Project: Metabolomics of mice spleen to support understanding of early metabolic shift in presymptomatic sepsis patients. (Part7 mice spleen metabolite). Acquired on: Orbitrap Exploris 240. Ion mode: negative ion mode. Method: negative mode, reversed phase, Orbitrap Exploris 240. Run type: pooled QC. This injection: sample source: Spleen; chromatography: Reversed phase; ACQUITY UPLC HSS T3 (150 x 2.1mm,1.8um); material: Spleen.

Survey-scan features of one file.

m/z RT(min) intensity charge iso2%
350.034 4.28 7.1e4 - -
615.330 4.28 6.6e4 - -
314.057 4.28 6.2e4 - -
380.886 4.28 6.2e4 - -
274.973 4.29 4.1e5 1 -
130.051 4.29 3.4e5 - -
264.945 4.29 2.0e5 - -
234.956 4.29 1.8e5 - -
279.954 4.29 1.6e5 - -
88.040 4.29 1.1e5 - -
325.959 4.29 8.4e4 - -
310.950 4.29 7.3e4 - -
266.942 4.29 6.9e4 - -
516.925 4.29 6.8e4 - -
136.028 4.29 6.4e4 - -
302.942 4.29 6.2e4 - -
587.353 4.30 1.6e5 - -
233.930 4.30 1.5e5 - -
173.093 4.30 9.8e4 - -
300.921 4.30 6.3e4 - -
89.024 4.31 3.4e5 - -
217.083 4.31 2.3e5 - -
117.019 4.31 1.7e5 - -
185.057 4.31 6.9e4 - -
808.419 4.32 1.3e5 1 -
223.902 4.32 9.6e4 - -
133.907 4.32 9.1e4 - -
248.904 4.32 8.8e4 - -
219.863 4.32 8.3e4 - -
275.919 4.32 6.0e4 - -
217.866 4.33 4.6e5 - -
137.899 4.33 3.9e5 - -
257.914 4.33 9.3e4 - -
303.913 4.33 8.2e4 - -
161.850 4.33 8.0e4 - -
465.787 4.33 7.8e4 1 -
187.873 4.33 7.0e4 - -
153.912 4.33 6.6e4 - -
234.928 4.33 5.9e4 - -
229.874 4.34 2.3e5 - -
336.859 4.34 1.9e5 1 -
239.903 4.34 1.9e5 - -
126.881 4.34 1.8e5 - -
136.910 4.34 1.7e5 - -
307.856 4.34 1.2e5 - -
199.899 4.34 9.8e4 - -
172.868 4.34 9.6e4 - -
511.793 4.34 8.6e4 - -
134.988 4.34 8.4e4 - -
326.830 4.34 6.8e4 - -
293.885 4.34 6.0e4 - -
127.870 4.36 3.9e5 - -
197.902 4.36 2.8e5 - -
207.837 4.36 2.1e5 - -
205.840 4.36 1.9e5 - -
180.900 4.36 1.7e5 - -
219.845 4.36 1.5e5 - -
170.871 4.36 1.3e5 - -
221.843 4.36 1.2e5 - -
180.973 4.36 1.1e5 - -
343.235 4.36 8.8e4 - -
231.871 4.36 8.4e4 - -
157.872 4.36 8.3e4 - -
183.848 4.36 8.1e4 - -
238.858 4.36 7.4e4 - -
163.847 4.36 6.9e4 - -
129.867 4.36 6.5e4 - -
238.875 4.36 6.4e4 - -
209.834 4.36 6.2e4 - -
197.808 4.36 6.1e4 - -
253.965 4.36 5.7e4 - -
162.839 4.37 3.1e5 - -
160.842 4.37 3.0e5 - -
132.868 4.37 2.5e5 - -
134.865 4.37 1.8e5 - -
155.874 4.37 1.5e5 - -
164.836 4.37 1.0e5 - -
128.878 4.37 9.6e4 - -
187.861 4.37 8.5e4 - -
136.863 4.37 7.8e4 - -
185.845 4.37 6.1e4 - -
395.241 4.38 3.3e5 - -
371.006 4.38 3.1e5 - -
396.980 4.38 8.1e4 - -
137.036 4.38 7.8e4 - -
341.984 4.39 3.9e5 1 64
362.042 4.39 3.6e5 1 -
352.013 4.39 2.9e5 - -
340.076 4.39 2.2e5 - -
315.204 4.39 1.9e5 - -
524.135 4.39 1.5e5 - -
407.009 4.39 1.3e5 - -
354.010 4.39 1.0e5 - -
362.012 4.39 8.5e4 - -
319.045 4.39 7.5e4 - -
331.112 4.40 4.4e5 1 -
89.024 4.40 3.7e5 - -
345.214 4.40 3.0e5 1 -
232.931 4.40 2.2e5 1 -
376.079 4.40 2.0e5 1 -
317.044 4.40 1.6e5 - -
488.158 4.40 1.5e5 - -
307.015 4.40 1.0e5 - -
264.057 4.40 8.2e4 - -
300.042 4.40 6.2e4 - -
325.997 4.41 4.0e5 1 12
480.214 4.41 3.3e5 - -
461.065 4.41 2.8e5 - -
506.063 4.41 2.6e5 - -
358.047 4.41 2.2e5 - -
460.057 4.41 2.1e5 - -
497.110 4.41 2.0e5 1 -
367.000 4.41 1.8e5 - -
483.928 4.41 1.7e5 1 -
188.941 4.41 1.5e5 1 -
218.117 4.41 1.5e5 - -
191.020 4.41 1.5e5 - -
220.129 4.41 1.4e5 - -
229.937 4.41 1.2e5 - -
451.037 4.41 1.2e5 - -
157.931 4.41 1.2e5 - -
185.947 4.41 9.1e4 - -
143.952 4.41 8.9e4 - -
487.081 4.41 8.8e4 - -
452.113 4.41 8.5e4 - -
445.221 4.41 6.4e4 - -
169.098 4.41 6.2e4 - -
324.989 4.42 4.5e5 - -
302.136 4.42 3.4e5 - -
215.104 4.42 3.4e5 1 41
323.113 4.42 2.3e5 - -
315.968 4.42 1.4e5 - -
229.083 4.42 1.3e5 - -
305.939 4.42 1.3e5 - -
334.005 4.42 9.5e4 - -
307.937 4.42 8.9e4 - -
243.099 4.42 8.0e4 - -
175.942 4.42 7.8e4 - -
370.994 4.42 7.6e4 - -
425.922 4.42 6.8e4 - -
359.230 4.43 1.1e5 - -
386.113 4.43 6.8e4 - -
386.241 4.43 5.8e4 - -
231.099 4.44 3.9e5 1 -
213.088 4.44 1.9e5 - -
331.927 4.44 1.1e5 - -
653.317 4.46 3.6e5 1 -
349.988 4.46 3.5e5 - -
339.959 4.46 2.4e5 - -
217.083 4.46 1.6e5 - -
329.930 4.46 1.5e5 - -
341.956 4.46 8.0e4 - -
304.990 4.46 7.5e4 - -
303.982 4.46 6.7e4 - -
511.793 4.46 5.6e4 1 -
364.003 4.47 5.0e5 1 -
353.974 4.47 3.3e5 - -
316.036 4.47 2.6e5 - -
306.008 4.47 2.0e5 - -
343.946 4.47 1.6e5 - -
336.859 4.47 1.6e5 1 -
173.093 4.47 1.6e5 - -
345.943 4.47 1.1e5 - -
355.971 4.47 9.2e4 - -
317.998 4.47 8.4e4 - -
343.210 4.47 8.1e4 - -
526.096 4.47 7.6e4 - -
319.006 4.47 6.9e4 - -
308.977 4.47 6.6e4 - -
490.119 4.47 6.4e4 - -
326.830 4.47 5.6e4 - -
136.910 4.48 1.7e5 - -
126.881 4.48 1.5e5 - -
180.900 4.48 1.3e5 - -
274.105 4.48 9.8e4 - -
408.087 4.48 8.4e4 - -
453.084 4.48 6.5e4 - -
332.146 4.49 1.3e5 - -
258.182 4.49 1.1e5 - -
349.868 4.49 7.7e4 - -
402.236 4.49 7.1e4 - -
138.907 4.49 5.8e4 - -
316.163 4.50 4.1e5 1 -
354.178 4.50 2.1e5 - -
360.141 4.50 6.3e4 - -
665.064 4.51 2.3e5 1 26
376.003 4.51 9.9e4 - -
260.125 4.51 7.7e4 - -
633.127 4.51 7.7e4 - -
257.078 4.51 7.5e4 - -
329.220 4.51 7.3e4 - -
664.057 4.51 7.2e4 - -
185.963 4.51 7.0e4 - -
103.040 4.52 4.5e5 1 -
227.905 4.52 4.0e5 - -
162.839 4.52 3.2e5 - -
229.902 4.52 2.6e5 - -
247.094 4.52 1.5e5 - -
219.009 4.52 1.3e5 - -
155.874 4.52 1.2e5 - -
